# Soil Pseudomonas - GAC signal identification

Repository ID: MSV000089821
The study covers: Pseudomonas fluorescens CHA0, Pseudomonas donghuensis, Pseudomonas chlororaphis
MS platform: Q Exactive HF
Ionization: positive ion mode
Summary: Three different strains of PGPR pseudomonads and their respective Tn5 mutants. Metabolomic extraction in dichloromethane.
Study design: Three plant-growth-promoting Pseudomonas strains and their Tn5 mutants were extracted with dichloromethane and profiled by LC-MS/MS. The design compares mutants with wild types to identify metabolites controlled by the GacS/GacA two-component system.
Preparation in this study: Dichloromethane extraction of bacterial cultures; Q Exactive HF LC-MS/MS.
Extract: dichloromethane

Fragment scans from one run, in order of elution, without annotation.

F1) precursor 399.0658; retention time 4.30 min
62.9296, 13; 168.0683, 4; 219.7610, 6; 230.9975, 91; 248.9783, 4; 249.0082, 100

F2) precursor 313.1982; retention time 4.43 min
151.9148, 4; 214.2527, 8; 313.1981, 100

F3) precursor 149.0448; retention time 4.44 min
65.0391, 20; 73.0473, 45; 75.0265, 19; 91.0578, 100; 93.0370, 48; 121.0284, 40
121.0390, 19; 149.0446, 38

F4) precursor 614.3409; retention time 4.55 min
76.9260, 5; 169.0716, 12; 194.0662, 6; 218.1005, 6; 219.1091, 18; 225.0279, 6
279.0844, 4; 310.1246, 10; 337.1362, 100

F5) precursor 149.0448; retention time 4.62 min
65.0390, 18; 73.0472, 30; 75.0267, 25; 78.0564, 11; 91.0579, 100; 93.0371, 48
95.0720, 12; 121.0284, 45; 121.0390, 11; 149.0447, 43

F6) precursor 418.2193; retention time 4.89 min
119.0857, 100; 120.0890, 96; 121.0924, 28; 122.0960, 5; 193.0455, 14; 194.0491, 8

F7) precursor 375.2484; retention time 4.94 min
57.0705, 10; 74.0969, 100; 164.0564, 32

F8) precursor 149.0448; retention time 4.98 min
65.0390, 12; 73.0472, 32; 75.0267, 30; 91.0578, 100; 93.0368, 42; 121.0283, 60
121.0396, 12; 149.0448, 45

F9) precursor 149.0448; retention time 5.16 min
65.0391, 20; 73.0472, 52; 75.0266, 31; 83.9039, 11; 91.0578, 100; 93.0366, 52
93.0707, 15; 121.0284, 50; 121.0385, 24; 149.0446, 54

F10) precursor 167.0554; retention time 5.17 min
55.0551, 45; 69.0705, 63; 79.0546, 47; 84.9601, 74; 93.0700, 49; 95.0493, 71
107.0862, 78; 109.0647, 43; 111.0441, 55; 121.1013, 94; 123.1172, 46; 139.1231, 99
149.1324, 100; 162.0461, 44; 167.0555, 88

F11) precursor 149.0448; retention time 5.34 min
65.0391, 15; 73.0472, 32; 75.0265, 27; 75.0775, 12; 78.8956, 12; 91.0578, 100
93.0367, 37; 121.0284, 66; 121.0386, 17; 121.1016, 15; 149.0447, 43

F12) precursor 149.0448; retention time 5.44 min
65.0392, 26; 73.0472, 53; 75.0268, 28; 91.0579, 100; 93.0367, 68; 121.0287, 80
121.0376, 17; 149.0447, 40
